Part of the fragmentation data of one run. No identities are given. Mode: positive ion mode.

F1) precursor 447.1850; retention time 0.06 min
83.0500	9
103.0401	15
105.0686	4
111.0455	32
124.0734	3
125.0245	8
127.0767	4
129.0562	18
155.0700	100
156.0749	6
169.0515	19
171.0659	4
173.0833	31
199.0995	5
215.0941	14
217.1066	25
231.0885	8
241.0548	3
275.1156	9
321.9833	4
345.1593	4
403.1629	8
417.9026	4
447.1834	43

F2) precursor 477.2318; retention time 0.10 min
83.0504	4
99.0454	5
111.0449	10
111.9075	4
129.0559	4
132.8595	4
153.8942	4
155.0700	100
156.0746	6
173.0832	35
175.9425	4
199.0987	5
217.1098	19
226.8254	4
271.2853	4
328.0180	5
389.1826	7
428.6678	6
435.2138	5
447.2044	5
477.2383	7

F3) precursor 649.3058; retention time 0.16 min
99.9793	6
111.0455	10
127.0766	8
155.0700	100
173.0818	17
217.1101	29
276.3217	7
389.1903	7
559.2031	7

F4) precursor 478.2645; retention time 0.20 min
111.0454	6
155.0701	79
156.0745	6
173.0809	23
217.1098	17
389.1871	20
390.1880	5
410.9077	4
433.2056	100
434.2101	29
435.2167	4
478.2634	63

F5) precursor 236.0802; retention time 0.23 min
84.9611	2
87.0453	2
89.0609	1
90.9781	5
101.0610	2
111.0443	9
127.0449	1
129.0556	2
155.0702	25
156.0756	2
159.0684	2
159.1729	1
163.0301	8
169.9328	23
173.0833	8
177.0560	2
181.0394	2
181.0647	4
183.9119	15
185.9297	4
186.9385	1
192.0934	1
193.0999	5
195.9142	1
201.9226	25
203.9389	21
213.9225	100
214.0857	10
214.9016	1
214.9265	6
217.1084	3
219.9037	1
219.9330	10
229.0768	2
231.9330	15
236.0799	23

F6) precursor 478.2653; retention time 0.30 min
96.9230	2
112.8959	50
114.8946	18
116.8917	3
122.9246	65
124.9242	2
135.9783	3
172.9544	8
180.9061	6
190.9120	10
196.8777	28
196.9547	8
201.9368	8
206.8875	3
207.0164	3
212.8519	25
214.8521	3
214.9623	28
232.9751	3
238.9653	2
239.9224	3
243.0212	2
244.9755	3
256.9769	3
258.9026	8
298.8414	14
298.9890	7
316.9944	13
332.8101	2
348.8227	7
358.9634	4
359.0045	100
360.0098	11
364.7967	7
377.0147	13
419.0256	11

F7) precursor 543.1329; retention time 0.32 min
112.8959	27
114.8932	12
116.8926	2
140.9132	1
164.9316	1
166.9529	2
174.8977	1
180.9048	1
196.8807	7
198.8786	1
201.9334	12
201.9669	3
207.0172	2
212.8515	19
214.8500	4
218.8614	1
222.9911	2
234.8355	1
239.9227	1
276.8219	1
292.7967	1
320.8108	1
336.7877	1
338.8240	1
352.7563	2
354.7609	1
354.7982	1
365.1049	2
370.7690	1
396.7815	1
488.6935	1
543.1315	100

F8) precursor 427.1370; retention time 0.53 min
89.0609	5
136.0617	100
137.0666	6
156.9839	5
166.0882	4
197.8493	6
201.0098	6
219.0197	7
243.0209	8
261.0298	5
279.0416	9
289.1980	4
324.8567	6
348.0746	7
402.9449	5
427.1368	50

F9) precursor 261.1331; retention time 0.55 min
83.0462	2
83.0505	11
84.0454	3
84.9608	3
85.0297	10
89.0608	2
98.9857	8
100.0767	3
101.0608	3
111.0443	17
112.0770	2
113.0605	3
114.0915	64
115.0961	4
127.0403	2
127.0770	11
129.0563	11
132.1031	3
136.0626	3
137.0613	2
142.0334	2
145.0508	2
149.0246	6
155.0702	100
156.0758	9
158.1174	28
163.0297	2
173.0808	32
174.0859	2
199.0981	2
205.1237	2
217.1089	4
261.1356	82

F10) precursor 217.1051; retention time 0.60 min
83.0497	3
83.0868	1
85.0289	1
85.0661	1
87.0453	1
89.0247	1
89.0601	2
100.1124	2
101.0611	3
101.1157	2
111.0442	11
112.0475	1
113.0610	1
114.0928	1
127.0753	1
129.0546	5
142.1243	1
154.9435	1
155.0701	22
156.0737	2
172.9527	3
173.0807	16
174.0866	2
190.9644	2
194.9463	1
199.0963	2
200.0458	1
217.1047	100

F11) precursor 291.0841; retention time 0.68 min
80.0500	83
84.9126	19
84.9608	16
97.0287	35
126.9997	6
136.0628	8
158.1192	5
164.0582	5
188.9268	10
222.0579	8
250.8843	21
265.0632	10
266.0490	11
267.8851	16
268.8901	100
276.0343	28
286.9051	7
291.0883	48

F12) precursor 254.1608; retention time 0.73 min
89.0602	4
103.0767	2
133.0876	3
149.0707	9
175.0505	3
192.0524	4
192.0765	100
193.0805	11
193.0988	2
209.1030	55
210.1060	7
213.9253	2
239.1487	3

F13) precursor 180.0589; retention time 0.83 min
111.9686	6
116.9663	2
119.0507	1
120.0536	1
121.0650	1
123.0453	1
124.0506	14
129.9803	2
130.9819	5
136.0756	2
139.9652	1
139.9841	1
142.0610	7
147.0788	2
157.9756	1
158.9767	4
165.0377	5
165.0563	1
174.9852	3
176.9816	1
180.0588	100

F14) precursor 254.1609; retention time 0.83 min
89.0602	5
103.0764	1
133.0874	2
149.0709	8
175.0526	3
192.0766	100
193.0804	12
209.1031	56
210.1062	6
213.9256	3

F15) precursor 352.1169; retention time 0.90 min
128.0276	6
136.0628	12
164.0575	6
220.2583	6
352.1163	100

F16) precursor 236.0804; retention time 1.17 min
83.0502	2
83.0868	2
84.9609	2
88.0771	12
90.9779	2
101.0610	4
111.0455	9
124.0476	2
129.0556	4
149.0724	6
155.0700	36
156.0755	2
159.0351	3
159.0684	3
163.0277	17
165.0536	2
165.0679	3
169.9328	24
173.0809	17
179.1080	2
181.0406	8
181.0638	2
183.9125	20
185.9295	3
190.9286	2
193.0997	7
201.9225	25
203.9414	24
213.9224	100
214.0888	15
214.9245	6
217.1102	8
219.9333	14
229.0759	2
231.9326	18
236.0842	42

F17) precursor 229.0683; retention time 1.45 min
84.9611	32
86.0613	4
91.9264	4
102.9712	7
110.0723	6
114.0922	4
120.9817	6
155.0711	3
159.0341	5
192.9104	31
197.0418	100
198.0479	7
200.9211	6
203.0251	13
210.9208	36
218.9330	5
229.0675	40

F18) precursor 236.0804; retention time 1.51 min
83.0501	3
84.9605	3
89.0611	18
101.0607	5
111.0442	11
119.0028	3
129.0562	4
133.0857	18
149.0722	3
155.0702	33
156.0757	3
159.0340	2
159.0679	3
163.0300	14
169.9350	20
173.0832	13
177.0557	5
178.0632	3
181.0399	4
181.0638	6
183.8976	3
183.9147	21
185.9299	3
193.0064	10
193.1001	7
201.9223	23
203.9382	17
213.9223	100
214.0893	7
214.9241	5
217.1095	3
219.9331	13
221.1411	8
229.0769	3
231.9336	18
236.0802	39

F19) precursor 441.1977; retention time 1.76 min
84.0457	4
102.0920	3
147.0778	3
319.1165	24
357.7588	3
441.2008	100

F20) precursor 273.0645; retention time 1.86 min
100.9913	7
119.0016	22
123.1170	2
135.1166	2
137.0120	11
145.0169	7
159.0325	1
161.0119	2
163.0276	100
164.0310	5
181.0381	30
182.0416	1
187.0278	2
203.0227	2
255.0531	6
273.0641	84

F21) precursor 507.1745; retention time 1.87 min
119.0016	2
145.0168	2
163.0275	22
164.0310	1
181.0380	6
255.0533	2
273.0640	100
274.0673	13
275.0685	2
291.0746	38
292.0779	5
507.1739	2

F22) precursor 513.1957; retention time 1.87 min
129.0522	2
151.0340	19
173.0183	5
173.0805	3
187.0077	2
213.0233	2
253.0545	3
257.0497	13
257.0987	12
258.0515	3
258.1019	1
259.0749	5
261.0703	1
279.0810	100
280.0843	13
281.0860	1
385.0966	3

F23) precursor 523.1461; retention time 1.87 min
116.9633	3
134.9737	2
160.9891	3
173.9972	1
175.0050	1
176.9845	1
178.9999	26
180.0025	2
271.0258	15
272.0288	2
288.0283	16
289.0361	100
290.0389	15
291.0375	6
306.0389	3
307.0450	3

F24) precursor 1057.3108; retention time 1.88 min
151.0340	13
173.0207	1
279.0529	3
279.0810	44
280.0840	5
301.0628	12
311.0172	11
333.0022	2
372.9980	1
429.1101	20
430.1226	3
439.0627	23
440.0757	3
461.0449	13
462.0571	2
479.0607	1
483.0385	2
535.1786	2
567.1107	21
568.1114	4
588.1065	2
588.9626	3
589.0056	4
589.0922	100
590.0953	26
591.0936	8
717.1629	1
823.2178	3

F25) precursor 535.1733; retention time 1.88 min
129.0523	2
151.0340	24
173.0183	6
257.1033	1
261.0733	1
273.0688	1
279.0529	5
279.0810	100
280.0846	12
281.0899	1
301.0315	2
301.0677	1
301.1316	1
407.0857	2
535.1763	7

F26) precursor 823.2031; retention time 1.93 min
103.9583	2
142.9218	2
151.0341	23
247.8324	2
279.0811	98
280.0882	9
301.0685	23
311.0167	26
418.6656	2
429.1100	30
430.1167	3
439.0627	35
440.0729	9
461.0456	22
494.9044	2
532.8997	2
566.1142	14
567.1088	33
568.1199	9
589.0914	100
590.0947	32
796.0403	3

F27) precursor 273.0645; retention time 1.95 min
100.9912	7
119.0016	21
126.0914	2
137.0119	12
145.0168	7
159.0321	2
161.0117	2
163.0275	100
164.0308	5
181.0380	30
182.0410	2
187.0275	2
203.0223	1
255.0534	5
256.0573	1
273.0640	84

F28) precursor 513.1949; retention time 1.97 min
129.0522	2
151.0339	19
173.0183	6
173.0806	3
187.0078	2
213.0232	2
253.0542	3
257.0497	12
257.0988	12
258.0513	2
258.1024	2
259.0748	5
261.0701	1
279.0809	100
280.0843	12
281.0862	1
385.0970	3

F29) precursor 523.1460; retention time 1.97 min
116.9633	3
134.9738	2
160.9891	3
173.9970	1
176.9841	1
178.9998	27
180.0024	2
218.9955	1
258.0174	1
271.0257	16
272.0287	2
288.0282	18
289.0361	100
290.0391	15
291.0372	6
306.0388	4
307.0446	3

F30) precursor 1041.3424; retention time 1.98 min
151.0363	8
185.0116	3
225.0064	2
279.0811	34
280.0883	3
291.0536	3
295.0460	36
296.0515	2
313.0568	39
314.0648	3
335.0383	82
336.0489	7
359.0441	7
375.0328	2
423.0271	2
423.0937	45
424.1005	6
445.0747	28
446.0851	6
463.0854	98
464.0887	15
467.0573	20
468.0641	2
485.0694	17
486.0776	2
529.1660	10
551.1378	89
552.1421	16
573.1200	100
574.1251	30
660.2247	2
701.1669	99
702.1688	28
807.2292	16
808.2438	2
812.8977	2

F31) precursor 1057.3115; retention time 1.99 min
151.0359	15
195.0025	3
279.0811	56
301.0686	13
311.0231	14
429.1174	17
430.1175	4
439.0640	26
461.0541	14
490.8277	3
567.1112	22
568.1198	4
589.0930	100
590.0923	30
591.1041	11
789.5974	3

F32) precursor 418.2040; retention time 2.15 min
106.0666	2
108.0695	3
123.0917	47
124.0961	1
140.0680	100
141.0715	6
149.0708	14
155.0723	3
173.0827	1
271.1551	8
297.1392	4

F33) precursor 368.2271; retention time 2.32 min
77.0130	2
81.9553	2
87.0449	4
89.0606	6
95.9120	2
99.0449	2
103.0399	3
103.0768	4
111.0450	5
120.9671	2
129.0561	4
134.1497	2
145.0302	9
155.0703	17
156.0748	2
156.9513	2
173.0807	24
177.0545	39
199.0982	3
217.1069	100
218.1103	16
261.1372	10
268.1051	2
323.1750	3
324.1716	2

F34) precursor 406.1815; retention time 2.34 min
81.9023	1
87.0163	1
97.8756	1
119.0027	2
145.0180	3
155.0702	17
163.0277	33
173.0831	8
181.0410	9
182.0129	1
207.0561	3
217.1098	2
251.0799	100
252.0870	5
255.0320	2
255.0571	8
273.0643	26
274.0705	2
291.0775	5
299.0839	2
301.0645	2
317.0960	6
319.1160	22
320.1231	5
352.8878	1
361.1165	51
362.1247	3
389.1806	20
390.1841	2

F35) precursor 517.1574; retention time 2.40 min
84.9600	1
159.0324	1
163.0277	2
185.0121	1
203.0223	2
229.0384	2
247.0482	2
255.0527	1
273.0641	3
301.0590	100
302.0623	14
303.0634	2
319.0695	36
320.0728	5

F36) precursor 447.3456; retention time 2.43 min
77.0894	2
89.0602	40
90.0641	4
103.0757	53
104.0799	7
111.0453	2
123.0929	3
123.1190	2
133.0859	24
134.0901	3
142.9838	2
147.1033	21
149.0728	4
151.0878	4
153.1383	2
155.0723	11
159.0345	2
163.0296	3
173.0832	3
177.1142	9
178.1172	2
203.0245	3
273.0680	4
301.0591	100
302.0635	16
319.0696	36
320.0767	3
385.2482	9

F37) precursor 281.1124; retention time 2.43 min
89.0601	28
90.0635	1
104.0496	2
106.0653	2
107.0705	30
108.0739	2
124.0756	2
132.0447	1
147.0551	6
149.0708	7
175.0500	23
176.0534	3
192.0766	1
193.0606	4
193.0969	36
194.1002	5
219.0761	100
220.0794	15
237.0866	51
238.0897	9
239.0886	11
240.0921	3
281.1117	1

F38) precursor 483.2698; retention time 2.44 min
83.0860	21
84.0893	1
101.0964	1
121.0761	3
123.0917	2
124.0759	1
149.0708	13
150.0749	1
167.0813	100
168.0849	10
179.0816	1
193.0968	3
249.1593	11
250.1627	2
267.1700	2

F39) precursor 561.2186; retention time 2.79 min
89.0601	28
90.0634	1
103.0756	5
107.0705	50
108.0737	2
121.0760	2
133.0858	3
147.0551	3
147.1014	2
149.0707	2
175.0499	7
177.1119	1
193.0606	6
193.0969	20
194.1003	3
219.0761	100
220.0794	14
237.0866	57
238.0898	8
281.1126	42
282.1159	7

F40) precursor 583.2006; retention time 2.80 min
193.0970	2
303.0946	100
304.0978	18
305.1001	1

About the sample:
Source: Homo sapiens
MS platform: Q Exactive
Study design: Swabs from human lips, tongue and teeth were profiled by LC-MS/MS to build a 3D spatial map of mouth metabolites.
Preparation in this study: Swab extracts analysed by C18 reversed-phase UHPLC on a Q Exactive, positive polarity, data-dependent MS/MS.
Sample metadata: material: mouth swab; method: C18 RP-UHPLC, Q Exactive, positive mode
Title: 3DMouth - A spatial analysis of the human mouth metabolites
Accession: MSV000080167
